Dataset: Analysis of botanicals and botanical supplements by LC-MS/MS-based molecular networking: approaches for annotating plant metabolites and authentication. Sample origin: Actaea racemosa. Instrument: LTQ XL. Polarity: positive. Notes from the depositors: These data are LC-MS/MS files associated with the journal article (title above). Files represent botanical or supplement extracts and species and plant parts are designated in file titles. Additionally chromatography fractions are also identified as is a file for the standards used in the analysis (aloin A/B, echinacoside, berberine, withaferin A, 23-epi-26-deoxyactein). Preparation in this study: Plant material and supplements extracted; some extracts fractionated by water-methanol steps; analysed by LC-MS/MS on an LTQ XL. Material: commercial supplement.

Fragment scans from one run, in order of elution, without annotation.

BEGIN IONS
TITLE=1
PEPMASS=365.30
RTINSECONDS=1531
125.85 22
184.93 39
203.02 63
240.24 5
243.07 14
249.36 6
262.19 93
263.16 5
277.13 8
290.28 4
291.18 4
293.19 9
297.10 6
305.23 28
306.39 15
307.33 100
321.32 7
333.31 31
347.22 58
END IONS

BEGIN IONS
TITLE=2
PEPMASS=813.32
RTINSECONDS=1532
685.64 4
745.50 7
752.55 15
753.64 10
769.61 9
795.54 100
END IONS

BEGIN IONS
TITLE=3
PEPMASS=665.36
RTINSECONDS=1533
472.73 6
473.57 13
474.44 6
490.42 9
525.39 4
603.51 6
604.50 45
605.52 100
606.47 5
607.49 6
632.80 5
633.52 14
636.99 5
643.56 53
644.50 29
645.51 6
647.48 11
648.54 5
665.48 8
END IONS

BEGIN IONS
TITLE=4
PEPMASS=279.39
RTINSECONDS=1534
80.96 9
95.01 34
106.97 9
109.01 21
121.14 13
122.98 23
135.03 9
137.08 22
146.98 13
149.02 11
151.09 13
159.11 8
160.95 12
163.05 18
164.99 10
167.04 9
173.09 25
177.21 15
179.14 16
181.06 11
187.09 32
191.08 23
195.14 18
201.06 22
203.19 7
205.02 15
209.11 27
219.30 14
221.13 21
223.18 31
233.19 9
235.20 8
237.20 12
243.16 54
261.30 100
279.25 15
END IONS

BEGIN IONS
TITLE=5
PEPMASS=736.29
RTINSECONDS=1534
426.97 4
479.46 14
480.46 5
493.55 9
507.57 8
587.24 5
600.15 5
667.39 21
668.54 8
683.42 12
684.67 6
685.58 100
686.74 4
703.43 8
725.53 16
726.59 14
727.68 45
728.65 5
736.53 6
END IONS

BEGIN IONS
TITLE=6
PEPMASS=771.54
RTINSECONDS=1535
612.45 13
667.58 5
710.57 26
711.53 15
727.52 17
753.55 100
754.52 4
END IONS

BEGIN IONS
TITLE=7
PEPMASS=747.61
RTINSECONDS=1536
668.56 12
669.50 15
686.54 16
687.52 14
728.58 100
729.56 89
730.53 5
END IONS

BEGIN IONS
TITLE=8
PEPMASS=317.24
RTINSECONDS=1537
104.89 17
106.68 12
135.05 21
167.05 15
173.06 12
181.05 12
185.20 23
187.14 14
191.11 17
193.01 18
203.01 21
213.12 39
226.72 44
233.15 22
239.23 20
241.29 32
243.10 39
244.41 20
245.25 84
246.10 45
249.00 26
255.22 82
256.25 14
257.19 18
259.07 19
261.03 35
270.33 55
272.94 20
281.47 17
284.52 53
285.15 86
288.56 17
298.45 100
299.40 91
310.52 17
317.18 34
END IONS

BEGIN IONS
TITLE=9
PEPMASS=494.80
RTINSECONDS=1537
268.38 4
270.32 100
271.40 16
426.09 4
494.70 59
END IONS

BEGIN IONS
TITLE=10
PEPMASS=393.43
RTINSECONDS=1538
125.93 10
268.35 4
290.26 91
335.38 100
361.36 6
375.42 5
393.28 13
END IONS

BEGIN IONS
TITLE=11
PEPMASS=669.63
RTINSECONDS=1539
435.57 5
477.41 5
495.56 8
528.52 13
529.40 8
571.57 4
600.97 5
607.79 20
608.69 68
609.47 100
610.52 10
637.48 77
638.51 15
669.51 31
END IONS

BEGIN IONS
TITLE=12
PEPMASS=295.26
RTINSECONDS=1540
207.04 8
226.96 46
235.07 8
237.10 16
239.25 6
249.30 10
250.85 4
263.17 20
277.24 100
END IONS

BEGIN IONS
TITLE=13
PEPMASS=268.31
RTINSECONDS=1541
78.97 8
80.95 51
82.95 11
84.91 11
92.95 5
94.92 100
97.00 27
98.82 9
108.99 67
111.01 26
122.99 61
137.07 30
150.96 6
193.17 11
211.06 80
236.22 6
240.25 5
268.34 59
END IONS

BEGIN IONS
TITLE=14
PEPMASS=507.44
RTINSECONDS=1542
306.19 5
309.44 4
335.23 6
348.93 4
371.14 12
375.61 7
377.33 5
381.34 6
391.29 23
392.35 6
393.30 5
394.21 5
418.30 7
421.24 5
433.51 6
434.26 4
438.46 5
439.10 100
446.57 6
447.51 12
448.42 9
449.40 11
461.39 17
463.28 6
464.41 5
474.28 10
475.34 35
477.47 5
487.48 4
488.44 10
489.44 17
490.28 7
492.56 5
498.31 7
507.39 15
END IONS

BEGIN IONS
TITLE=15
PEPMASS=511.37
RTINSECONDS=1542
393.37 4
395.24 100
396.37 15
433.39 5
443.31 15
451.40 17
453.49 6
476.12 6
478.27 6
479.53 8
481.16 7
492.39 6
493.51 41
494.58 7
511.46 17
END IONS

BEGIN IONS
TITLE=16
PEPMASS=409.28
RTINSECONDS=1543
141.95 11
237.06 5
251.17 5
281.91 7
293.46 6
306.30 21
321.12 9
333.44 4
334.35 6
335.30 8
340.63 6
341.30 18
348.26 4
349.23 10
350.43 7
351.33 100
364.55 5
365.40 28
376.31 27
377.34 67
378.33 7
390.38 19
391.44 23
408.94 7
END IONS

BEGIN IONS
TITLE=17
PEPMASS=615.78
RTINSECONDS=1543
179.00 14
179.92 8
194.95 15
262.65 9
271.24 7
279.79 7
307.33 100
308.40 61
309.52 19
316.42 5
335.57 12
359.08 5
363.29 28
364.40 6
377.95 7
415.18 7
427.44 8
441.71 6
443.08 8
479.37 22
499.41 6
513.45 7
531.41 51
532.69 18
539.50 6
547.13 28
555.30 5
557.76 5
558.53 5
569.46 7
571.28 5
573.33 8
583.38 17
597.56 37
599.22 6
615.55 28
END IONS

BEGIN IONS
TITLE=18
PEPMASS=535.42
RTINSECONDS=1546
244.95 15
260.94 14
279.54 13
280.84 18
331.46 11
348.34 12
377.55 16
389.32 18
391.45 17
399.46 50
405.17 42
413.67 18
419.47 12
430.56 16
447.51 30
460.44 29
463.38 20
467.10 59
467.75 19
472.50 16
474.59 25
475.64 67
477.36 51
479.20 22
489.22 15
502.22 20
503.41 40
504.17 14
505.69 13
506.52 14
517.29 100
518.22 37
520.39 16
523.14 14
526.71 17
535.37 27
END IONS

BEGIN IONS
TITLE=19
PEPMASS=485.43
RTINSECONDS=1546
313.21 4
327.25 6
329.21 9
331.11 4
395.28 8
413.44 5
416.96 5
425.35 5
431.43 9
441.71 5
449.43 44
453.59 20
467.27 100
468.39 7
END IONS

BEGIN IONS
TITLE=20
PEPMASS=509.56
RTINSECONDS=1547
221.19 5
256.29 7
285.12 5
289.18 4
298.35 7
299.51 6
323.30 9
353.33 5
372.98 9
374.34 5
381.12 6
393.28 92
394.28 37
395.44 7
405.53 5
408.73 4
421.54 8
435.34 5
439.22 60
440.60 28
441.35 35
449.63 8
450.67 7
451.30 4
465.12 4
475.03 10
476.49 4
477.48 33
479.35 42
480.46 9
491.24 38
492.55 6
493.32 10
494.39 100
495.46 11
509.34 65
END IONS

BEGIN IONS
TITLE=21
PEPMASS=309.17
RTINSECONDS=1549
110.95 29
176.98 4
193.03 7
199.36 5
207.13 7
211.16 7
221.11 87
240.95 16
243.45 4
247.14 11
249.13 25
250.12 5
251.12 27
253.18 10
263.11 15
267.25 22
273.26 26
276.28 5
277.17 100
280.00 8
281.17 7
290.18 6
291.27 47
309.23 10
END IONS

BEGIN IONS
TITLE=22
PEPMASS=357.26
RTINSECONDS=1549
124.95 5
193.05 3
216.32 2
225.05 2
231.05 2
255.53 3
264.40 2
268.88 21
272.54 2
280.10 2
287.01 2
289.20 8
295.16 2
296.28 3
310.37 3
311.51 3
312.60 2
319.38 2
320.33 2
321.23 3
325.18 38
325.79 3
327.08 4
338.31 9
339.29 8
342.50 3
343.27 5
357.38 100
END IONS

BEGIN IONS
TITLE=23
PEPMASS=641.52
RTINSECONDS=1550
255.25 10
283.29 100
284.30 14
311.30 19
509.52 7
551.43 4
623.44 5
641.54 16
END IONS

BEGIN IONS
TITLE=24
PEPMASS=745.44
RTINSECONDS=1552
667.55 30
685.45 28
727.49 100
END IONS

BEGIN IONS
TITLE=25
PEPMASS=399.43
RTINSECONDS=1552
296.38 13
309.36 5
315.12 25
331.27 6
367.24 100
368.42 12
380.50 17
381.41 23
383.61 5
399.44 5
END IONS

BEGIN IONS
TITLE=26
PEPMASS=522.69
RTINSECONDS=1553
270.32 73
271.30 13
298.40 95
299.37 16
522.64 100
END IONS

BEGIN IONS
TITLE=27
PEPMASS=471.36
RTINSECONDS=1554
247.24 7
330.24 4
363.26 6
379.29 4
381.38 23
397.48 5
399.38 35
417.51 17
435.43 53
452.77 15
453.44 100
END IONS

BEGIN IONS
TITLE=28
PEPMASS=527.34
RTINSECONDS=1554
223.14 6
232.04 15
250.36 9
273.50 7
283.52 6
300.11 6
309.29 5
311.56 5
323.00 10
337.31 6
343.25 7
347.09 7
364.98 13
365.59 9
366.25 11
369.19 8
389.56 6
390.68 16
401.43 7
438.53 6
455.24 6
467.26 11
469.52 10
476.66 15
482.33 11
483.49 12
493.49 13
494.40 16
495.43 29
496.52 7
508.64 43
509.41 100
510.42 7
517.75 6
518.70 22
527.38 16
END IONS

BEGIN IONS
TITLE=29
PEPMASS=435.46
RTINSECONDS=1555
239.23 5
241.23 5
243.17 4
251.28 4
267.28 4
281.33 5
307.29 5
309.33 5
321.22 7
333.25 4
339.36 5
347.28 5
351.32 5
359.10 6
361.41 7
363.38 9
365.30 5
367.24 6
375.24 6
377.38 7
379.34 5
389.39 11
391.39 6
399.42 12
403.38 9
407.46 10
417.40 100
END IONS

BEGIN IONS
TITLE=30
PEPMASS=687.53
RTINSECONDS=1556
625.76 10
626.57 100
627.53 17
668.51 27
669.55 6
END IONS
